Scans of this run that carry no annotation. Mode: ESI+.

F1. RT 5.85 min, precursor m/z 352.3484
**++++ [above 60% of base peak]** 270.265
**++ [5-25%]** 271.269 352.348
**+ [below 5%]** 199.948

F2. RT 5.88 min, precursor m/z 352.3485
**++++ [above 60% of base peak]** 270.266
**++ [5-25%]** 271.269 352.348

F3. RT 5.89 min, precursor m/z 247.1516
**++++ [above 60% of base peak]** 124.061
**++ [5-25%]** 107.031 148.062 165.092
**+ [below 5%]** 83.029 125.064

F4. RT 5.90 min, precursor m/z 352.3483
**++++ [above 60% of base peak]** 270.266
**++ [5-25%]** 271.269 352.349

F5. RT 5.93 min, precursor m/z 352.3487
**++++ [above 60% of base peak]** 270.266
**++ [5-25%]** 271.269 352.348

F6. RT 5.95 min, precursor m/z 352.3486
**++++ [above 60% of base peak]** 270.266
**++ [5-25%]** 271.269 352.348

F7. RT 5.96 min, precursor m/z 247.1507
**++++ [above 60% of base peak]** 124.061
**+++ [25-60%]** 148.063
**++ [5-25%]** 107.031 125.065 165.090 189.093
**+ [below 5%]** 65.999

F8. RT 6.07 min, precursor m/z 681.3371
**++++ [above 60% of base peak]** 681.336
**++ [5-25%]** 105.042 169.006 248.115 403.214 679.330 679.389
**+ [below 5%]** 117.046 309.072 311.281 337.070 679.510

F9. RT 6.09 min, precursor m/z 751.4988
**++++ [above 60% of base peak]** 495.288 751.498
**++ [5-25%]** 117.044 496.292
**+ [below 5%]** 311.245 312.254 497.296 749.341 749.481

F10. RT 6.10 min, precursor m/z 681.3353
**++++ [above 60% of base peak]** 681.334
**++ [5-25%]** 117.047 169.009 311.282 405.122 678.464 679.324 679.416 679.451
**+ [below 5%]** 635.286 650.317

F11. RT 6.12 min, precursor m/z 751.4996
**++++ [above 60% of base peak]** 495.289 751.499
**++ [5-25%]** 496.293
**+ [below 5%]** 243.070 311.248 497.301 749.343

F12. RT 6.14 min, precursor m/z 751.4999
**++++ [above 60% of base peak]** 495.290 751.499
**++ [5-25%]** 311.248 496.293
**+ [below 5%]** 497.293

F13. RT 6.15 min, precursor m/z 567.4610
**++++ [above 60% of base peak]** 311.247
**++ [5-25%]** 81.037 95.057 97.071 107.057 109.074 117.042 123.089 135.090 177.143 219.193 237.203 312.251 567.454

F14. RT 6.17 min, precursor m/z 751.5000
**++++ [above 60% of base peak]** 495.290 751.500
**++ [5-25%]** 496.293
**+ [below 5%]** 311.245 497.294

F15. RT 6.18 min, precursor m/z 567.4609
**++++ [above 60% of base peak]** 311.247
**++ [5-25%]** 81.038 83.053 95.056 111.090 117.043 121.074 123.091 135.090 237.206 312.251 565.420 565.457 567.457

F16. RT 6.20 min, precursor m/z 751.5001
**++++ [above 60% of base peak]** 495.290 751.500
**++ [5-25%]** 311.248 496.293
**+ [below 5%]** 497.288

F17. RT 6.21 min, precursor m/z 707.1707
**++++ [above 60% of base peak]** 707.170
**++ [5-25%]** 223.047 299.051 301.050 355.061 356.060 357.057 358.063 359.018 361.017 431.079
**+ [below 5%]** 284.996 360.019 373.091

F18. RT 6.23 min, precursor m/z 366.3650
**++++ [above 60% of base peak]** 284.282
**++ [5-25%]** 165.957 166.964 199.947 285.286 366.364

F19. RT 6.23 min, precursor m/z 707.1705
**++++ [above 60% of base peak]** 707.170
**++ [5-25%]** 117.043 223.047 286.991 299.050 301.049 355.064 356.063 357.061 359.021 361.018 431.081
**+ [below 5%]** 225.032 358.063

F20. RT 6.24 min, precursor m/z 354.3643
**++++ [above 60% of base peak]** 354.364
**+++ [25-60%]** 284.283
**++ [5-25%]** 285.285
**+ [below 5%]** 102.063 130.096 169.079 185.113 270.265 286.287

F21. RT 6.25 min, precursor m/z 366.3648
**++++ [above 60% of base peak]** 284.282
**++ [5-25%]** 285.286 366.364

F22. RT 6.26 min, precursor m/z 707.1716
**++++ [above 60% of base peak]** 707.169
**++ [5-25%]** 117.043 223.048 299.049 301.049 355.062 356.062 357.059 359.019 361.016
**+ [below 5%]** 284.997 300.052 373.090 431.083

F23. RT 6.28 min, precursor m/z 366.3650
**++++ [above 60% of base peak]** 284.282
**++ [5-25%]** 285.286 366.365

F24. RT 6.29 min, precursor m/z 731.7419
**++++ [above 60% of base peak]** 366.365
**+++ [25-60%]** 367.368
**++ [5-25%]** 284.282
**+ [below 5%]** 368.372

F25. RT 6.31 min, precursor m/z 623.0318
**++++ [above 60% of base peak]** 540.004 623.032
**+++ [25-60%]** 477.985 558.016
**++ [5-25%]** 289.931 331.944 351.951 393.964 413.971 415.966 455.983 475.990 541.006
**+ [below 5%]** 457.979

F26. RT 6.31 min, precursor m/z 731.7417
**++++ [above 60% of base peak]** 366.365
**+++ [25-60%]** 367.368
**++ [5-25%]** 284.282
**+ [below 5%]** 368.371

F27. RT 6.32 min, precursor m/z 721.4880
**++++ [above 60% of base peak]** 721.489
**++ [5-25%]** 467.257 495.290 496.290
**+ [below 5%]** 105.043 117.042 131.059 143.062 203.036 311.251 312.250 366.362 468.258 719.529

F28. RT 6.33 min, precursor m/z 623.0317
**++++ [above 60% of base peak]** 540.004 623.032
**+++ [25-60%]** 477.985 558.014
**++ [5-25%]** 331.943 351.952 393.964 413.971 415.966 455.983 475.990 541.006
**+ [below 5%]** 289.931 457.978

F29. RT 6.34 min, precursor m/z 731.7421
**++++ [above 60% of base peak]** 366.364
**+++ [25-60%]** 367.368
**++ [5-25%]** 284.282
**+ [below 5%]** 368.372

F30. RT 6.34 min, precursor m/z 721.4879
**++++ [above 60% of base peak]** 721.488
**++ [5-25%]** 467.257 495.290 496.291
**+ [below 5%]** 117.044 185.021 231.097 237.204 311.250 366.363 445.277 468.261 497.298 718.433

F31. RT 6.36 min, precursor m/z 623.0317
**++++ [above 60% of base peak]** 540.004 623.032
**+++ [25-60%]** 477.985 558.015
**++ [5-25%]** 269.922 289.931 331.943 351.952 393.964 413.970 415.966 455.983 475.989 541.006

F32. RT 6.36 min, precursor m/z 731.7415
**++++ [above 60% of base peak]** 366.365
**+++ [25-60%]** 367.368
**++ [5-25%]** 284.283
**+ [below 5%]** 368.371

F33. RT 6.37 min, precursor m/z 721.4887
**++++ [above 60% of base peak]** 721.489
**++ [5-25%]** 467.257 495.288
**+ [below 5%]** 117.042 133.078 283.218 311.250 366.363 441.120 468.255 496.290 718.560 719.495 719.649

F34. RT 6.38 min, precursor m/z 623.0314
**++++ [above 60% of base peak]** 540.003 623.031
**+++ [25-60%]** 477.985 558.015
**++ [5-25%]** 289.930 331.944 351.951 393.963 413.970 415.966 455.983 457.978 475.988 541.006

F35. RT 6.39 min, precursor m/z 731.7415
**++++ [above 60% of base peak]** 366.365
**+++ [25-60%]** 367.368
**++ [5-25%]** 284.282
**+ [below 5%]** 368.372

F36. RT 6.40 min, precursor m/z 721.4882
**++++ [above 60% of base peak]** 721.488
**++ [5-25%]** 467.256 495.289
**+ [below 5%]** 105.042 115.025 117.041 119.056 311.246 468.256 469.274 474.307 496.291 497.297 719.516

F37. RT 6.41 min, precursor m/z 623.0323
**++++ [above 60% of base peak]** 540.004 623.031
**+++ [25-60%]** 477.985 558.015
**++ [5-25%]** 289.931 331.943 351.952 393.964 413.971 415.966 455.983 457.978 475.989 541.007

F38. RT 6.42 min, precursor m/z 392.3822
**++++ [above 60% of base peak]** 392.381
**++ [5-25%]** 83.053 97.073 107.059 109.073 111.054 111.088 114.062 123.093 135.093 142.097 148.999 173.074 310.298

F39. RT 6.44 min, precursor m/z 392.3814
**++++ [above 60% of base peak]** 392.383
**++ [5-25%]** 83.054 95.057 97.071 107.057 109.072 111.052 135.092 148.999 149.109 170.136 275.258 293.271 310.297

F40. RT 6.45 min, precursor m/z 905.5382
**++++ [above 60% of base peak]** 627.237 905.540
**+++ [25-60%]** 567.214 626.234 628.236 629.234
**++ [5-25%]** 117.042 568.220 569.209 570.215 630.235
**+ [below 5%]** 131.059 355.062 903.403

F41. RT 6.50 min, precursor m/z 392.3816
**++++ [above 60% of base peak]** 392.381
**+++ [25-60%]** 312.315
**++ [5-25%]** 83.054 95.055 97.072 100.050 114.063 121.074 134.074 135.093 148.999 275.262 310.304 313.322

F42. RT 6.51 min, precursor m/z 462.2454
**++++ [above 60% of base peak]** 167.973
**++ [5-25%]** 168.975 169.968
**+ [below 5%]** 95.058 299.051

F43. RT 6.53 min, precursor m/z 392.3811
**++++ [above 60% of base peak]** 312.314 392.381
**++ [5-25%]** 81.038 83.054 93.040 97.072 100.048 114.064 148.999 149.107 275.260 293.273 310.302 313.319

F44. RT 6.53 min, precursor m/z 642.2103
**++++ [above 60% of base peak]** 237.064 355.061
**+++ [25-60%]** 284.997 299.050 356.062
**++ [5-25%]** 223.047 225.027 238.062 281.037 300.051 359.020 371.092 639.443 640.445

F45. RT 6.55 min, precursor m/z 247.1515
**++++ [above 60% of base peak]** 124.061
**++ [5-25%]** 83.030 107.032 148.062
**+ [below 5%]** 125.062 165.092

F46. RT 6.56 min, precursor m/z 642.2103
**++++ [above 60% of base peak]** 237.064 355.061
**+++ [25-60%]** 284.997 299.050 356.062
**++ [5-25%]** 223.046 225.025 238.065 281.036 357.057 359.020 360.018 639.440 640.446

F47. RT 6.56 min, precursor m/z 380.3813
**++++ [above 60% of base peak]** 298.299
**+++ [25-60%]** 299.302 380.381
**++ [5-25%]** 88.045
**+ [below 5%]** 114.063 166.103 184.113 199.949 284.283 296.278 378.361

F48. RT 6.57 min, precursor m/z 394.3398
**++++ [above 60% of base peak]** 394.340
**++ [5-25%]** 134.071 312.314
**+ [below 5%]** 133.072 135.075 205.990 310.298 313.320 322.241 323.251 324.252 392.377

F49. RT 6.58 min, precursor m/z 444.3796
**++++ [above 60% of base peak]** 256.249 338.333
**++ [5-25%]** 107.021 112.084 257.252 339.335 444.378

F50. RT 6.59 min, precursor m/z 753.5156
**++++ [above 60% of base peak]** 753.515
**+++ [25-60%]** 495.289 750.524
**++ [5-25%]** 311.243 496.290 497.306 751.357 751.529
**+ [below 5%]** 117.043 237.205 243.068 498.309 749.516

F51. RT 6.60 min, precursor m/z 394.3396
**++++ [above 60% of base peak]** 394.340
**++ [5-25%]** 134.071 322.243
**+ [below 5%]** 135.075 312.316 313.315 323.249 324.252 355.240

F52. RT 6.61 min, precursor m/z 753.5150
**++++ [above 60% of base peak]** 753.514
**+++ [25-60%]** 495.289
**++ [5-25%]** 496.293 497.303 750.526 751.356 751.524
**+ [below 5%]** 243.067 311.250 312.251 498.308 749.518

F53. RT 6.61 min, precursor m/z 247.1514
**++++ [above 60% of base peak]** 124.061
**++ [5-25%]** 107.033 148.063 165.091
**+ [below 5%]** 83.027 125.063

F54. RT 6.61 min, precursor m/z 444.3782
**++++ [above 60% of base peak]** 256.249 338.333
**++ [5-25%]** 107.020 112.083 184.868 257.252 339.333 444.381
**+ [below 5%]** 258.255

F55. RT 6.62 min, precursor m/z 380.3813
**++++ [above 60% of base peak]** 298.298
**+++ [25-60%]** 380.380
**++ [5-25%]** 299.303
**+ [below 5%]** 300.305

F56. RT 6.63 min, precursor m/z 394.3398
**++++ [above 60% of base peak]** 394.340
**++ [5-25%]** 134.071
**+ [below 5%]** 135.074 322.242 323.249 324.254 355.242

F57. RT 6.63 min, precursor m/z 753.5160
**++++ [above 60% of base peak]** 753.516
**+++ [25-60%]** 495.290 497.304 750.522
**++ [5-25%]** 311.247 496.293 498.308 751.355 751.530
**+ [below 5%]** 117.043 312.253 313.262 499.309 749.518

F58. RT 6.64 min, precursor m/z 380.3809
**++++ [above 60% of base peak]** 298.299
**++ [5-25%]** 299.301 380.379

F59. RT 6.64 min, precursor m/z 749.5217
**++++ [above 60% of base peak]** 749.519
**++ [5-25%]** 311.247 313.261 495.289 497.303
**+ [below 5%]** 117.044 123.090 133.075 209.059 239.219 312.246 496.287 498.309 747.513

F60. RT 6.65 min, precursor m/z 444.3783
**++++ [above 60% of base peak]** 256.249 338.332
**+++ [25-60%]** 339.333
**++ [5-25%]** 107.020 112.085 257.251 444.376

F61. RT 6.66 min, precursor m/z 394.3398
**++++ [above 60% of base peak]** 394.340
**++ [5-25%]** 134.071 322.242
**+ [below 5%]** 135.075 282.209 323.250 324.252

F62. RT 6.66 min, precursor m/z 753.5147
**++++ [above 60% of base peak]** 753.516
**+++ [25-60%]** 495.290 497.303
**++ [5-25%]** 311.246 496.292 498.310 750.521 751.518
**+ [below 5%]** 117.044 312.251 313.260 749.518 751.356

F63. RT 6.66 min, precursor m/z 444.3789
**++++ [above 60% of base peak]** 256.249
**+++ [25-60%]** 257.255 338.333
**++ [5-25%]** 107.021 112.083 339.332 444.377
**+ [below 5%]** 340.333

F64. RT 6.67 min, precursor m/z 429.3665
**++++ [above 60% of base peak]** 165.069
**++ [5-25%]** 135.054 149.072 163.090 166.072 177.070 187.093 191.088 201.110 205.103 219.119 289.205 427.294 429.363

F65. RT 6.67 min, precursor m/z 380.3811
**++++ [above 60% of base peak]** 298.298
**+++ [25-60%]** 380.379
**++ [5-25%]** 299.302
**+ [below 5%]** 166.099

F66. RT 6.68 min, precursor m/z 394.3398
**++++ [above 60% of base peak]** 394.340
**++ [5-25%]** 134.071 322.243
**+ [below 5%]** 135.075 323.249 324.254 355.244

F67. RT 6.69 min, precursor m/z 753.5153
**++++ [above 60% of base peak]** 753.516
**+++ [25-60%]** 495.288 750.525
**++ [5-25%]** 311.245 496.295 497.305 751.523
**+ [below 5%]** 117.042 243.068 312.249 313.260 498.309 749.515 751.355

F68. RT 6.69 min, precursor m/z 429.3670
**++++ [above 60% of base peak]** 165.069
**++ [5-25%]** 137.072 149.072 163.089 166.072 175.089 177.068 191.087 201.110 205.103 219.121 275.186 429.368
**+ [below 5%]** 95.055

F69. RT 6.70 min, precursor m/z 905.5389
**++++ [above 60% of base peak]** 627.238 905.542
**+++ [25-60%]** 567.213 628.235 629.232
**++ [5-25%]** 568.219 569.215 570.213 626.229 630.242
**+ [below 5%]** 117.044 591.263 631.238 903.421

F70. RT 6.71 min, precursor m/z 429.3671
**++++ [above 60% of base peak]** 165.069
**++ [5-25%]** 135.056 137.071 149.073 163.089 166.072 175.089 177.071 191.088 201.110 205.104 219.121 429.367
**+ [below 5%]** 95.056

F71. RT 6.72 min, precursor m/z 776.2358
**++++ [above 60% of base peak]** 355.061
**+++ [25-60%]** 223.047 299.049 356.063 359.020 371.092 429.081
**++ [5-25%]** 281.038 284.998 297.070 357.062 360.018 430.083 495.290

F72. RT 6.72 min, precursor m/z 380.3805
**++++ [above 60% of base peak]** 298.299
**+++ [25-60%]** 380.381
**++ [5-25%]** 184.115 299.300
**+ [below 5%]** 102.062

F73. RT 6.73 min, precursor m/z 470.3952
**++++ [above 60% of base peak]** 364.349
**+++ [25-60%]** 107.021 365.350
**++ [5-25%]** 97.071 112.084 247.229 282.262 366.356 470.393
**+ [below 5%]** 83.053 95.055 163.126 205.176 265.240

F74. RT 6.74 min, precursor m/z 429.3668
**++++ [above 60% of base peak]** 165.069
**++ [5-25%]** 137.071 149.072 163.090 166.074 177.070 191.088 205.104 219.122 429.367
**+ [below 5%]** 135.055 159.093 175.092 201.108

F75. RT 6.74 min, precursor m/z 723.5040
**++++ [above 60% of base peak]** 723.505
**++ [5-25%]** 311.249 469.273 495.289
**+ [below 5%]** 117.040 127.013 219.196 285.232 312.245 470.275 496.295 497.294 547.474 721.489

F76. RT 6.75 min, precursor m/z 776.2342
**++++ [above 60% of base peak]** 355.061
**+++ [25-60%]** 223.046 284.997 299.050 356.060 359.021 371.093 429.082 495.289
**++ [5-25%]** 281.041 300.051 311.248 341.011 357.061

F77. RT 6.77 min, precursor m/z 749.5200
**++++ [above 60% of base peak]** 749.520
**++ [5-25%]** 495.290 496.292
**+ [below 5%]** 203.037 237.205 311.249 473.306 497.299 746.690 747.512

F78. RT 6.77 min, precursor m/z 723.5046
**++++ [above 60% of base peak]** 723.503
**++ [5-25%]** 311.246 469.272 495.290
**+ [below 5%]** 117.041 237.202 285.229 286.236 312.248 470.275 473.306 496.294 497.300 547.469

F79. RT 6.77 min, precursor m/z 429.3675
**++++ [above 60% of base peak]** 165.069
**++ [5-25%]** 135.057 137.071 149.072 163.091 166.072 175.091 177.070 191.087 205.103 219.121 429.364
**+ [below 5%]** 201.108 233.137

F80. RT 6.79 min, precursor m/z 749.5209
**++++ [above 60% of base peak]** 749.520
**+++ [25-60%]** 495.289
**++ [5-25%]** 496.294
**+ [below 5%]** 91.007 237.206 311.247 312.253 473.307 497.296

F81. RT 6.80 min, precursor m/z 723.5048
**++++ [above 60% of base peak]** 723.504
**++ [5-25%]** 311.247 469.273 495.289
**+ [below 5%]** 97.072 117.042 127.012 237.207 285.232 312.250 470.277 496.293 497.298 547.470

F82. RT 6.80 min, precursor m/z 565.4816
**++++ [above 60% of base peak]** 311.246
**++ [5-25%]** 95.055 121.073 135.092 149.109 219.194 237.205 312.250 547.467 548.472 565.481
**+ [below 5%]** 83.053 97.072 109.073

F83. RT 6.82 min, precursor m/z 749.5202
**++++ [above 60% of base peak]** 749.521
**+++ [25-60%]** 495.290
**++ [5-25%]** 496.294
**+ [below 5%]** 237.204 311.247 312.250 473.308 497.294

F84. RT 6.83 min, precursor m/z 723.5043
**++++ [above 60% of base peak]** 311.247 723.504
**++ [5-25%]** 237.204 312.252 469.270 495.288 496.289 547.472
**+ [below 5%]** 117.043 135.092 219.194 470.276 548.472

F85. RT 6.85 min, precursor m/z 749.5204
**++++ [above 60% of base peak]** 749.521
**+++ [25-60%]** 495.290
**++ [5-25%]** 496.292
**+ [below 5%]** 237.207 311.247 312.250 473.307 497.295

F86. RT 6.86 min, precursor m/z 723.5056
**++++ [above 60% of base peak]** 723.503
**+++ [25-60%]** 311.247
**++ [5-25%]** 312.250 469.272 495.289 496.290 547.472
**+ [below 5%]** 109.074 117.042 135.092 219.193 237.205 470.277 548.473

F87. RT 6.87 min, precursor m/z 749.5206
**++++ [above 60% of base peak]** 749.520
**+++ [25-60%]** 495.290
**++ [5-25%]** 496.293
**+ [below 5%]** 237.206 311.247 312.251 473.309 497.297

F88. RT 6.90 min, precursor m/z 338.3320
**++++ [above 60% of base peak]** 256.248
**++ [5-25%]** 83.054 86.028 93.041 95.055 97.070 109.073 135.092 157.079 163.128 171.092 257.252 296.317 338.329

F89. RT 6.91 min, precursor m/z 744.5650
**++++ [above 60% of base peak]** 311.247 495.290
**+++ [25-60%]** 547.470
**++ [5-25%]** 237.208 312.251 548.475
**+ [below 5%]** 117.043 219.194 313.254 496.293

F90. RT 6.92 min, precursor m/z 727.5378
**++++ [above 60% of base peak]** 311.247
**+++ [25-60%]** 547.469
**++ [5-25%]** 117.043 237.206 312.249 548.474
**+ [below 5%]** 121.075 219.195 724.509

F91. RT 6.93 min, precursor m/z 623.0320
**++++ [above 60% of base peak]** 540.004 623.031
**+++ [25-60%]** 477.986 558.015
**++ [5-25%]** 289.932 331.943 351.951 393.964 413.970 415.966 455.983 457.979 475.990 541.006

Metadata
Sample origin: Moorena bouillonii
Acquired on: impact HD
This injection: shrimp association: shrimp; setting: Guam; latitude and longitude as deposited: 13.44 N, 144.64 E; material: cyanobacterial biomass; extract: dichloromethane-methanol (2:1)
Title: Moorena bouillonii extracts
